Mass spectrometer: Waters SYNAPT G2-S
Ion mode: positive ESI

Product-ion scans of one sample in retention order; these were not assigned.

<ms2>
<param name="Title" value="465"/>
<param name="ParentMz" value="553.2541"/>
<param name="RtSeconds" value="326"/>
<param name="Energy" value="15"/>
<peak_mz>129.102 136.063 139.032 159.999 284.091 293.194 323.173 329.153 343.023 362.709 363.201 402.229 442.246 461.249 466.214 469.973 484.485 484.739 485.588 491.581 496.262 497.918 509.753 511.994 512.240 534.166 544.573 548.496</peak_mz>
<abundance>65 91 61 56 64 59 79 57 54 79 62 60 55 56 65 59 92 59 75 63 98 73 59 100 100 80 57 56</abundance>
</ms2>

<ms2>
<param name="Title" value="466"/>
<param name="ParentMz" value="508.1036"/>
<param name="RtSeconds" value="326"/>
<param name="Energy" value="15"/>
<peak_mz>110.071 119.036 129.104 136.063 136.075 137.067 157.094 172.105 175.117 198.089 200.929 216.983 226.118 250.092 263.108 277.813 278.073 323.124 347.087 355.152 363.134 437.152 460.137 471.240 473.714 475.248 478.375 479.206</peak_mz>
<abundance>17 14 12 100 19 19 18 10 12 11 24 20 18 11 11 19 10 10 10 12 15 11 11 12 11 19 12 12</abundance>
</ms2>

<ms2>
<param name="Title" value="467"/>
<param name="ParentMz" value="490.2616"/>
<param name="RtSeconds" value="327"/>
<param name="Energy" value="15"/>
<peak_mz>110.071 129.100 136.075 159.079 187.144 227.101 229.120 233.056 238.045 249.102 254.161 255.042 269.172 277.788 284.121 315.173 319.176 325.180 337.153 384.781 390.177 405.213 407.019 417.144 432.713 462.005 470.940 490.256</peak_mz>
<abundance>100 48 42 48 45 43 55 37 49 45 37 41 45 40 39 47 40 44 58 44 37 55 39 47 39 46 38 87</abundance>
</ms2>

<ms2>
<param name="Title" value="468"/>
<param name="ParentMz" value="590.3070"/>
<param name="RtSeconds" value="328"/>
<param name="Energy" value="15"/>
<peak_mz>129.103 140.071 195.113 213.090 226.121 240.128 240.140 243.132 245.086 246.100 262.102 403.197 413.712 422.713 431.202 433.180 464.197 479.120 501.206 514.721 522.594 534.286 549.642 558.828 563.885 566.079 569.290 590.300</peak_mz>
<abundance>100 34 44 39 31 29 38 32 35 64 36 34 36 31 44 46 33 32 31 33 33 35 34 33 35 34 33 56</abundance>
</ms2>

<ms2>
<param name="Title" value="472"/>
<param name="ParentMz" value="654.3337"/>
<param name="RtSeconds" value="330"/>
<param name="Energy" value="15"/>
<peak_mz>113.072 120.080 129.104 231.046 240.135 292.126 407.177 458.242 507.254 546.516 554.242 568.479 580.201 584.248 585.309 603.309 610.817 614.084 620.639 630.085 631.758 635.820 640.301 641.593 646.342 651.316 651.664 654.332</peak_mz>
<abundance>25 30 49 41 26 23 23 28 23 23 32 23 22 29 22 22 24 23 24 24 28 28 27 26 40 30 26 100</abundance>
</ms2>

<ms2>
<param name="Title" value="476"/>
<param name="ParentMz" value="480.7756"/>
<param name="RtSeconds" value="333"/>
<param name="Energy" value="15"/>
<peak_mz>110.072 112.089 120.082 123.083 129.101 129.106 136.065 157.110 173.130 195.115 200.111 225.124 240.135 249.153 260.143 270.195 280.164 358.689 381.114 399.229 399.241 411.212 411.681 428.730 443.965 451.974 472.762 479.261</peak_mz>
<abundance>87 52 94 33 100 38 50 56 38 30 51 32 32 35 34 48 30 35 31 39 41 42 35 33 68 41 47 47</abundance>
</ms2>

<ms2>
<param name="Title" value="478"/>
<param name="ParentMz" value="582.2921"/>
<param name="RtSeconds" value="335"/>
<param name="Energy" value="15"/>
<peak_mz>110.071 129.101 136.076 138.106 156.076 187.109 199.106 226.118 245.890 248.113 261.121 284.157 284.162 330.783 392.163 413.867 446.767 449.024 467.029 510.269 543.615 549.135 549.242 553.749 553.764 555.280 555.797 582.296</peak_mz>
<abundance>44 100 58 41 51 87 44 40 38 56 39 83 52 56 48 65 62 48 37 84 38 40 70 39 70 41 79 49</abundance>
</ms2>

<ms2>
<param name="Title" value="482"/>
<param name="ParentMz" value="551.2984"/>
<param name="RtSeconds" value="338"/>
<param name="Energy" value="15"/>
<peak_mz>102.056 129.101 129.106 136.063 141.102 146.064 155.082 174.055 199.106 222.122 227.105 270.165 279.126 303.096 303.103 305.104 355.200 374.134 398.985 455.779 486.730 501.306 506.737 511.728 543.738 544.234 544.254 551.302</peak_mz>
<abundance>14 48 23 34 15 18 26 14 33 17 38 22 16 33 17 16 19 18 16 15 18 15 16 19 19 21 22 100</abundance>
</ms2>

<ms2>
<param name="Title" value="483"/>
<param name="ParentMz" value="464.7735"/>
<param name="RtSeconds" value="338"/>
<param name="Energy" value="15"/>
<peak_mz>107.908 110.071 111.092 129.103 136.079 148.064 155.079 162.078 169.134 173.093 183.074 197.127 201.062 213.134 234.064 246.084 252.072 262.153 272.163 290.678 295.093 305.109 317.082 332.125 369.208 371.927 392.727 403.300</peak_mz>
<abundance>35 47 51 49 42 46 37 87 47 66 35 53 38 50 39 37 100 37 57 51 52 48 59 35 63 61 36 38</abundance>
</ms2>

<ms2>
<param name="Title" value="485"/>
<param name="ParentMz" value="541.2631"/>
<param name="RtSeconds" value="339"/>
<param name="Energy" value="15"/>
<peak_mz>110.072 129.101 136.063 147.114 169.098 171.075 181.094 185.091 198.123 343.201 367.677 391.165 443.776 449.220 472.761 475.242 480.257 485.739 488.244 493.231 501.915 516.939 521.228 522.267 530.778 535.268 535.617 541.259</peak_mz>
<abundance>49 76 51 46 32 28 27 94 31 33 29 33 29 30 30 35 28 28 31 28 34 36 31 37 28 31 49 100</abundance>
</ms2>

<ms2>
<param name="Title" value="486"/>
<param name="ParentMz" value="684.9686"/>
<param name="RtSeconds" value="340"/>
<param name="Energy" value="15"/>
<peak_mz>112.091 129.102 155.078 203.104 308.124 373.212 474.217 478.122 495.157 529.579 549.193 578.769 588.165 591.805 599.593 616.663 633.669 643.408 645.281 645.305 647.594 656.987 658.349 665.879 666.868 669.298 676.818 683.126</peak_mz>
<abundance>49 38 38 46 65 51 44 43 42 50 39 44 55 54 100 46 49 57 43 51 39 42 68 40 62 51 48 51</abundance>
</ms2>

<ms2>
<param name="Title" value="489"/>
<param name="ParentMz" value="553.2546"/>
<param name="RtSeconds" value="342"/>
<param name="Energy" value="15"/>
<peak_mz>110.074 129.102 136.064 175.118 219.108 285.123 334.026 334.037 341.725 397.243 408.155 417.932 425.500 430.495 492.002 492.768 495.225 503.239 505.221 510.321 520.216 522.661 542.236 544.241 544.503 547.942 551.604 553.250</peak_mz>
<abundance>100 35 47 46 23 30 25 23 30 30 26 25 34 27 24 24 35 34 28 29 24 25 46 29 32 28 27 41</abundance>
</ms2>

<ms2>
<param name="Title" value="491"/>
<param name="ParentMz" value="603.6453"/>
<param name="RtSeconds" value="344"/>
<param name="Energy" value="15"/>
<peak_mz>112.084 113.069 125.071 129.104 136.076 166.047 212.139 231.087 263.168 342.694 366.160 460.893 501.238 526.731 530.237 530.270 538.296 539.515 547.292 549.266 550.245 551.582 551.897 573.911 574.093 586.245 595.246 600.936</peak_mz>
<abundance>47 43 44 41 59 53 48 40 49 59 41 67 45 91 45 47 100 55 44 58 48 44 61 89 47 46 56 76</abundance>
</ms2>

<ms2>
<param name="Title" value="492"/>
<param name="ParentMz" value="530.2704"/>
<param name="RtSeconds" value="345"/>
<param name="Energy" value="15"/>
<peak_mz>110.071 116.068 127.087 136.077 143.080 155.090 171.096 175.117 181.095 206.087 209.090 227.164 240.134 309.967 312.049 342.184 349.098 384.147 419.218 423.652 427.750 434.238 496.003 510.242 510.286 511.572 521.749 522.255</peak_mz>
<abundance>88 49 52 78 48 65 58 64 43 47 46 53 44 46 100 48 57 44 57 43 54 57 45 53 53 73 47 50</abundance>
</ms2>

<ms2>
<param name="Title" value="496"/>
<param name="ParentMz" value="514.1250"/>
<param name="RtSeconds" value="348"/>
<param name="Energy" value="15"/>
<peak_mz>129.104 136.063 136.078 136.932 152.032 167.045 177.064 183.146 209.055 210.061 251.155 279.057 296.074 296.084 296.090 297.093 356.117 361.034 361.042 392.889 397.456 401.172 401.198 467.727 476.727 477.229 477.506 502.082</peak_mz>
<abundance>45 71 18 18 23 17 38 18 22 19 17 25 17 99 40 39 17 100 36 19 22 17 17 17 64 21 19 20</abundance>
</ms2>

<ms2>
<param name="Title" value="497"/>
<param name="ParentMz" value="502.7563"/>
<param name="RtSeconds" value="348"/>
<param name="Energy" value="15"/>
<peak_mz>108.043 110.072 121.037 127.089 129.103 136.074 137.070 139.051 180.089 187.981 218.057 255.094 277.228 280.934 330.165 336.125 338.806 351.756 386.174 428.232 448.252 450.726 460.754 469.241 470.917 475.282 484.766 502.758</peak_mz>
<abundance>51 75 58 49 100 54 54 58 49 52 58 74 49 64 56 76 59 55 94 71 61 52 93 54 62 58 58 71</abundance>
</ms2>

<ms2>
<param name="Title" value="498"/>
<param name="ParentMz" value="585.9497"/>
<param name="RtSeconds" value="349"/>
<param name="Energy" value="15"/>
<peak_mz>129.103 136.064 139.087 154.096 155.084 184.170 185.092 185.172 198.054 227.134 267.086 268.133 284.185 285.172 285.182 351.139 356.798 385.265 385.278 458.259 497.004 517.768 523.739 541.218 558.491 561.272 566.237 579.294</peak_mz>
<abundance>67 51 26 36 45 100 34 31 29 31 29 36 88 33 38 28 27 64 51 26 31 29 28 34 26 29 26 36</abundance>
</ms2>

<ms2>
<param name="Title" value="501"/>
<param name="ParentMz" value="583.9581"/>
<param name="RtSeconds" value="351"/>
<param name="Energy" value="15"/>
<peak_mz>112.086 129.101 129.105 136.075 145.053 184.171 202.106 221.104 241.138 309.861 345.111 347.688 362.719 431.725 475.219 491.507 497.066 498.930 500.876 524.703 527.570 535.781 558.878 564.724 567.291 568.238 575.247 576.715</peak_mz>
<abundance>34 49 39 50 47 59 100 51 30 42 32 29 31 33 51 40 41 38 30 34 31 32 40 29 49 32 43 44</abundance>
</ms2>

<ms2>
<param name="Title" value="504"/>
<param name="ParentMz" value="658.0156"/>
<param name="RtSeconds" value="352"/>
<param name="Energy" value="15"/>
<peak_mz>129.101 129.105 268.080 421.227 427.715 466.223 482.228 504.206 518.236 531.305 548.084 548.490 559.214 560.802 585.993 586.326 586.663 595.325 599.311 615.996 619.336 620.938 637.013 646.346 646.675 647.091 650.280 658.010</peak_mz>
<abundance>19 36 21 19 20 20 27 19 20 24 24 22 25 47 26 71 28 22 19 21 21 22 20 22 27 32 24 100</abundance>
</ms2>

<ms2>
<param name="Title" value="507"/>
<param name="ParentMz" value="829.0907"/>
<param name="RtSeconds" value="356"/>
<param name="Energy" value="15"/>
<peak_mz>129.102 136.064 142.947 157.097 226.971 240.102 250.091 250.101 381.117 423.215 440.064 443.228 461.077 465.051 483.064 484.070 568.777 658.842 761.313 781.071 781.410 791.986 801.328 808.636 810.381 817.018 823.744 829.090</peak_mz>
<abundance>5 3 3 3 4 3 3 3 3 3 4 3 3 4 100 15 3 3 3 3 4 3 3 3 3 3 3 55</abundance>
</ms2>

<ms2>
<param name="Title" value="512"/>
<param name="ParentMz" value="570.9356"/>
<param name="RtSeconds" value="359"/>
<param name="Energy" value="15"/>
<peak_mz>110.073 129.103 195.113 226.117 227.062 250.093 265.213 278.900 280.134 281.868 343.153 354.949 422.717 459.232 477.826 489.712 515.900 525.226 528.297 543.262 543.812 544.048 555.263 558.217 562.236 563.778 564.270 567.248</peak_mz>
<abundance>98 100 55 48 48 47 50 50 53 48 62 48 49 52 50 53 60 53 58 93 52 54 71 48 71 55 59 52</abundance>
</ms2>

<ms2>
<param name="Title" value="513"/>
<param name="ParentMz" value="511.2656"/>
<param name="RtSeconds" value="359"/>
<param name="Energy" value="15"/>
<peak_mz>115.088 126.036 136.075 155.122 157.099 169.133 182.100 185.094 190.064 195.077 199.085 218.132 224.174 241.129 287.153 293.170 328.008 358.159 359.134 362.166 409.216 439.994 458.788 463.274 464.920 494.584 507.012 511.273</peak_mz>
<abundance>31 27 31 49 31 35 35 23 47 37 22 27 27 28 54 29 24 29 24 24 38 38 23 27 23 33 22 100</abundance>
</ms2>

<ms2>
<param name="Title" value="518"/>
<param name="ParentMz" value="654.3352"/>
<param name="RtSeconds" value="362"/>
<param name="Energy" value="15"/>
<peak_mz>129.103 130.050 152.069 257.218 361.130 368.190 369.113 404.892 507.245 509.225 514.270 540.249 548.940 550.258 552.758 560.219 572.327 585.311 585.814 594.661 603.649 604.743 613.008 617.811 633.339 646.836 649.816 654.336</peak_mz>
<abundance>91 27 24 23 26 23 27 23 25 24 23 29 27 27 24 33 25 28 26 23 29 30 28 23 41 34 38 100</abundance>
</ms2>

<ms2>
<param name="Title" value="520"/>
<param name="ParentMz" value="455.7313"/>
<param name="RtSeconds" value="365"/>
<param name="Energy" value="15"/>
<peak_mz>110.072 121.078 127.086 129.102 143.025 151.085 186.088 198.066 207.967 214.129 223.101 224.171 228.169 245.086 257.081 271.112 276.102 287.085 297.852 303.088 304.096 316.125 326.182 349.012 353.164 375.129 439.103 443.834</peak_mz>
<abundance>100 26 29 58 37 27 46 28 29 37 27 28 28 41 36 60 32 41 32 41 39 28 31 29 27 45 33 27</abundance>
</ms2>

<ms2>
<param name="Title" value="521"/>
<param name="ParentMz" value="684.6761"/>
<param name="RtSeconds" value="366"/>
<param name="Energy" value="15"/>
<peak_mz>129.105 130.086 208.109 220.107 250.118 350.782 475.228 494.773 505.230 508.233 511.318 571.263 576.307 581.609 620.312 642.287 646.009 646.019 646.347 646.685 647.024 647.683 652.349 655.066 674.823 678.958 680.799 684.678</peak_mz>
<abundance>17 15 38 15 20 15 15 17 22 16 23 17 22 17 19 18 61 16 61 49 37 16 17 14 15 17 17 100</abundance>
</ms2>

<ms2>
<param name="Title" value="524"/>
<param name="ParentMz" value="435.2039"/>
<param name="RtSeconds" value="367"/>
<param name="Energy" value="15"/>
<peak_mz>107.061 110.072 111.076 122.073 123.079 124.087 125.090 137.083 139.095 144.047 172.087 189.113 197.105 198.107 204.112 209.091 221.138 221.144 243.089 253.112 281.105 282.108 297.099 341.124 359.134 396.092 435.198 435.208</peak_mz>
<abundance>5 52 4 8 98 100 5 9 3 12 8 3 3 3 5 4 11 3 10 13 7 3 4 6 6 14 3 6</abundance>
</ms2>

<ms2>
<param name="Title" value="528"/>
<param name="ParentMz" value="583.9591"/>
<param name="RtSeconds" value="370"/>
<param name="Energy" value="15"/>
<peak_mz>110.072 120.082 127.088 129.102 157.095 167.119 169.100 176.117 212.106 256.104 272.109 294.997 295.098 311.918 452.791 454.543 466.924 470.186 501.169 510.611 511.734 517.190 525.751 533.269 548.784 554.313 554.931 555.642</peak_mz>
<abundance>78 38 60 100 49 53 54 51 47 38 45 36 35 59 33 57 36 44 35 47 36 32 35 45 46 54 67 46</abundance>
</ms2>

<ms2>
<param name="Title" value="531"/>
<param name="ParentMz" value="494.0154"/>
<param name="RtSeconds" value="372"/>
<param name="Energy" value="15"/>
<peak_mz>110.072 111.057 129.102 136.061 136.929 137.067 141.105 176.118 185.129 192.079 194.069 197.151 199.110 201.064 208.114 275.066 281.031 323.041 323.051 395.186 411.673 426.051 435.468 437.149 452.500 458.928 464.138 477.050</peak_mz>
<abundance>24 14 50 100 16 14 17 18 14 12 13 12 19 14 13 12 30 21 24 11 15 11 13 15 14 13 20 12</abundance>
</ms2>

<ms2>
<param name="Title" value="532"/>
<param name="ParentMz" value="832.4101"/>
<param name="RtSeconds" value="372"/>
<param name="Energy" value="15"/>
<peak_mz>145.063 188.904 190.097 297.154 305.161 316.129 352.127 484.076 517.241 604.272 698.786 711.603 713.872 716.249 732.687 739.036 752.879 783.377 792.863 793.172 799.369 799.898 821.318 821.980 827.484 827.874 828.632 832.418</peak_mz>
<abundance>62 53 52 64 58 50 57 56 60 62 54 74 50 54 56 60 100 51 53 92 51 57 57 77 66 76 77 88</abundance>
</ms2>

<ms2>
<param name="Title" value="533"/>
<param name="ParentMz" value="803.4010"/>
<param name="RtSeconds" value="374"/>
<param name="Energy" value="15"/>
<peak_mz>120.081 220.086 237.141 312.051 357.206 543.279 551.776 565.234 567.670 590.558 627.281 632.196 667.277 669.397 687.681 694.840 695.779 698.615 718.664 736.236 747.859 749.968 764.030 765.692 772.798 783.839 794.401 796.405</peak_mz>
<abundance>74 62 58 53 53 78 56 53 67 52 52 57 100 54 77 63 59 54 58 49 62 65 71 58 52 49 58 74</abundance>
</ms2>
